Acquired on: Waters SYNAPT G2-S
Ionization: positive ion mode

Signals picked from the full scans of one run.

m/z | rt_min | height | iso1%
170.129 | 10.77 | 3.7e2 | -
291.136 | 10.79 | 4.0e2 | -
447.252 | 10.80 | 5.4e2 | -
447.252 | 10.89 | 4.5e2 | -
491.277 | 10.98 | 6.3e2 | -
111.092 | 11.02 | 4.0e2 | 11
140.002 | 11.07 | 6.3e2 | -
158.012 | 11.09 | 3.4e2 | -
170.128 | 11.15 | 3.4e2 | -
167.154 | 11.16 | 3.9e2 | -
491.276 | 11.20 | 5.9e2 | -
374.317 | 11.20 | 7.4e2 | -
291.137 | 11.21 | 3.9e2 | -
301.283 | 11.22 | 3.5e2 | -
374.320 | 11.22 | 3.4e2 | 41
491.276 | 11.28 | 4.4e2 | -
446.267 | 11.33 | 3.3e2 | -
111.092 | 11.36 | 3.9e2 | -
447.252 | 11.37 | 5.8e2 | -
313.235 | 11.41 | 3.3e2 | -
158.012 | 11.53 | 4.2e2 | -
167.155 | 11.58 | 3.8e2 | -
291.137 | 11.60 | 4.0e2 | -
491.277 | 11.78 | 3.9e2 | -
291.137 | 11.79 | 3.4e2 | -
447.251 | 11.81 | 5.8e2 | -
140.002 | 11.81 | 5.0e2 | -
374.316 | 11.83 | 6.4e2 | -
111.092 | 11.87 | 3.7e2 | -
491.278 | 11.89 | 4.8e2 | -
491.275 | 11.96 | 4.8e2 | 37
291.137 | 11.97 | 4.2e2 | -
170.128 | 12.01 | 4.7e2 | -
111.092 | 12.01 | 3.3e2 | -
446.266 | 12.04 | 3.5e2 | -
291.136 | 12.04 | 4.1e2 | -
158.012 | 12.04 | 3.7e2 | -
447.250 | 12.10 | 5.0e2 | -
374.314 | 12.12 | 4.5e2 | -
171.149 | 12.12 | 3.2e2 | -
